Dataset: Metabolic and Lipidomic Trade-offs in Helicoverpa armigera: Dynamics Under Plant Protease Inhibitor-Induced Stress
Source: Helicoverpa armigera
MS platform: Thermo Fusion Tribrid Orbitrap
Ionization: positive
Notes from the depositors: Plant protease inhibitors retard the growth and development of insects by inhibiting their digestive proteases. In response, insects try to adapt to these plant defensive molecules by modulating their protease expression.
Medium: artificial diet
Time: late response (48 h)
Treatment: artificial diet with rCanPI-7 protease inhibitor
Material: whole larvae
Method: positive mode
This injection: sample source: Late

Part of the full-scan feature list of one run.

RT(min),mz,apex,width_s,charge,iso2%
11.21,524.504,4.5e5,17,-,-
11.21,797.083,3.9e5,17,-,-
11.23,1172.844,6.7e5,15,2,-
11.23,784.496,6.0e5,14,-,-
11.23,784.694,5.5e5,14,-,-
11.23,579.499,3.9e5,14,-,-
11.26,1185.851,1.2e6,20,-,-
11.26,705.556,9.0e5,19,1,-
11.29,808.588,8.9e5,19,-,-
11.29,1187.364,8.1e5,15,2,-
11.29,786.634,5.4e5,19,-,-
11.29,829.626,4.3e5,17,-,-
11.29,554.551,2.9e5,10,-,-
11.29,781.057,2.7e5,10,-,-
11.32,794.061,9.2e5,20,1,-
11.32,785.521,6.8e5,20,-,-
11.35,594.509,7.7e5,15,-,-
11.35,1198.356,6.5e5,20,2,-
11.37,1185.348,1.1e6,14,1,-
11.37,611.544,4.8e5,9,-,-
11.37,848.540,4.0e5,10,-,-
11.37,752.522,3.2e5,9,-,-
11.40,612.593,9.9e5,12,1,-
11.40,874.556,7.4e5,20,1,-
11.40,610.542,5.9e5,19,-,-
11.40,832.583,4.8e5,15,1,-
11.40,880.590,4.1e5,10,-,-
11.40,692.522,2.8e5,12,-,-
11.40,333.300,1.7e5,29,-,-
11.40,565.483,1.5e5,21,-,-
11.43,738.589,1.0e6,9,1,24
11.43,784.654,8.5e5,10,1,-
11.43,577.519,8.4e5,7,-,-
11.43,556.530,6.7e5,10,-,-
11.43,755.606,6.5e5,15,-,-
11.43,822.540,6.4e5,26,1,-
11.43,792.631,4.3e5,9,-,-
11.43,702.544,4.2e5,14,-,-
11.46,739.574,7.9e5,12,1,-
11.46,769.584,7.5e5,12,-,-
11.46,587.465,7.1e5,7,-,-
11.46,785.643,6.4e5,10,-,-
11.46,828.624,5.2e5,29,-,-
11.46,1185.735,4.1e5,26,-,-
11.46,796.527,3.8e5,10,-,-
11.46,433.368,1.5e5,15,-,-
11.49,748.527,1.2e6,14,1,-
11.49,532.509,1.1e6,15,1,-
11.49,561.488,8.9e5,21,1,-
11.49,640.625,6.9e5,8,-,-
11.49,711.541,6.8e5,10,-,-
11.49,568.531,5.0e5,14,-,-
11.49,550.520,4.5e5,10,-,-
11.49,944.756,4.4e5,15,1,-
11.49,614.484,2.8e5,24,-,-
11.49,652.552,2.5e5,17,-,-
11.49,281.248,2.2e5,38,-,-
11.52,602.512,8.1e5,10,1,-
11.52,729.627,7.2e5,8,-,-
11.52,572.489,4.2e5,12,-,-
11.52,514.484,2.4e5,15,-,-
11.52,447.117,1.7e5,14,-,-
11.55,544.509,5.5e5,17,1,-
11.55,591.499,5.0e5,23,-,-
11.55,750.611,3.9e5,14,-,-
11.57,603.535,8.3e5,16,1,-
11.57,634.566,7.5e5,11,1,-
11.57,674.536,6.8e5,10,-,-
11.57,613.481,5.9e5,17,-,-
11.57,790.559,3.1e5,21,-,-
11.57,415.357,2.7e5,21,-,-
11.57,729.640,2.5e5,12,-,-
11.57,311.258,2.3e5,16,-,-
11.57,719.572,2.2e5,9,-,-
11.60,655.471,1.2e6,11,1,-
11.60,1177.010,5.1e5,9,1,48
11.60,792.550,3.6e5,12,-,-
11.60,410.436,3.1e5,10,-,-
11.60,497.457,2.9e5,21,-,-
11.63,754.577,1.1e6,14,1,-
11.63,711.580,2.0e5,21,-,-
11.63,592.502,2.0e5,12,-,-
11.63,445.368,1.5e5,19,-,-
11.66,714.544,1.1e6,12,1,-
11.66,578.514,8.4e5,18,1,-
11.66,532.440,8.1e5,11,1,-
11.66,583.470,7.5e5,12,1,-
11.66,567.535,7.3e5,7,-,-
11.66,788.517,6.0e5,16,-,-
11.66,1199.979,3.8e5,16,-,-
11.66,590.551,2.7e5,7,-,-
11.66,573.525,2.5e5,11,-,-
11.66,661.552,2.3e5,11,-,-
11.66,612.557,2.2e5,12,-,-
11.69,515.413,7.6e5,9,-,-
11.69,794.628,5.7e5,7,1,-
11.69,771.594,5.2e5,9,-,-
11.69,557.454,4.0e5,9,-,-
11.69,792.596,3.6e5,7,-,-
11.69,662.573,3.2e5,9,-,-
11.69,946.771,2.8e5,19,-,-
11.69,261.221,2.4e5,12,-,-
11.72,656.583,6.4e5,12,-,-
11.72,511.472,5.7e5,11,-,-
11.72,528.499,2.9e5,12,-,-
11.72,293.211,1.5e5,11,-,-
11.75,537.536,1.2e6,9,1,-
11.75,691.576,5.2e5,14,-,-
11.78,622.541,9.0e5,10,1,-
11.78,783.070,5.4e5,7,-,-
11.78,772.077,5.1e5,7,-,-
11.78,785.087,4.5e5,22,-,-
11.78,850.555,3.8e5,9,-,-
11.78,798.542,3.7e5,9,-,-
11.81,780.651,8.4e5,10,-,-
11.81,804.623,3.2e5,9,-,-
11.84,740.559,1.0e6,12,1,-
11.84,663.421,9.6e5,7,-,-
11.84,552.535,6.1e5,19,1,-
11.84,1187.751,6.0e5,15,1,-
11.84,534.525,3.2e5,19,-,-
11.84,1153.875,2.7e5,10,-,-
11.87,707.491,1.1e6,14,1,-
11.87,607.391,5.4e5,14,-,-
11.87,742.497,4.2e5,15,-,-
11.87,706.497,3.5e5,17,-,-
11.87,821.575,3.0e5,12,-,-
11.87,586.518,2.6e5,8,-,-
11.89,795.599,4.9e5,14,1,-
11.89,768.077,3.1e5,10,-,-
11.89,528.514,1.8e5,9,-,-
11.92,766.620,4.2e5,12,-,-
11.92,794.607,4.2e5,23,-,-
11.95,786.657,1.1e6,24,-,-
11.95,781.088,6.6e5,12,-,-
11.95,610.184,3.5e5,9,-,-
11.98,584.526,8.9e5,12,1,-
11.98,704.559,8.3e5,14,1,-
11.98,809.085,5.3e5,27,-,-
11.98,772.630,3.7e5,9,-,-
11.98,694.497,2.3e5,14,-,-
12.01,590.515,6.7e5,20,-,-
12.01,797.591,5.8e5,12,2,-
12.01,786.511,4.1e5,20,-,-
12.01,452.483,4.0e5,19,-,-
12.04,729.426,1.0e6,12,1,-
12.04,797.625,4.7e5,17,-,-
12.04,660.578,4.1e5,19,-,-
12.04,203.086,2.5e5,14,-,-
12.09,593.514,1.0e6,12,1,-
12.09,563.504,7.9e5,22,-,-
12.09,768.552,7.7e5,17,1,-
12.09,202.078,7.5e5,12,-,-
12.09,580.530,6.8e5,12,-,-
12.09,793.183,4.9e5,20,-,-
12.09,709.500,4.7e5,15,-,-
12.09,581.534,4.4e5,17,-,-
12.09,811.592,3.5e5,22,-,-
12.09,446.121,3.2e5,33,-,-
12.09,825.561,3.1e5,24,-,-
12.09,582.582,3.1e5,10,-,-
12.09,554.551,3.0e5,15,-,-
12.09,496.509,2.7e5,12,-,-
12.09,537.488,2.0e5,14,-,-
12.12,657.486,1.0e6,17,1,-
12.12,780.102,4.7e5,26,-,-
12.12,579.554,3.2e5,8,-,-
12.12,631.470,2.6e5,15,-,-
12.12,794.199,2.6e5,20,-,-
12.12,786.486,2.1e5,20,-,-
12.12,197.151,1.9e5,22,-,-
12.15,596.562,9.5e5,14,1,-
12.15,560.540,9.4e5,12,1,-
12.15,786.670,7.3e5,20,1,-
12.15,662.572,6.0e5,10,-,-
12.15,578.551,5.0e5,14,-,-
12.15,786.522,4.0e5,15,-,-
12.15,668.656,3.9e5,9,-,-
12.15,835.603,3.8e5,24,-,-
12.15,605.551,3.1e5,14,-,-
12.15,828.651,2.8e5,12,-,-
12.18,636.589,7.5e5,14,-,-
12.18,776.558,5.5e5,21,1,-
12.18,1181.040,4.4e5,10,-,-
12.18,263.237,3.0e5,26,-,-
12.21,640.624,7.9e5,12,-,-
12.21,598.541,5.0e5,16,-,-
12.21,716.560,3.3e5,12,-,-
12.21,1154.077,1.6e5,10,-,-
12.23,758.596,7.7e5,7,-,-
12.23,780.635,7.6e5,10,1,-
12.23,824.558,6.3e5,26,-,-
12.23,749.590,5.8e5,16,-,-
12.23,830.639,4.5e5,33,1,-
12.23,783.672,3.8e5,9,-,-
12.23,764.557,3.4e5,10,1,-
12.23,630.544,3.0e5,15,1,-
12.23,280.235,2.7e5,17,-,-
12.23,817.617,2.6e5,9,-,-
12.23,946.771,2.6e5,9,-,-
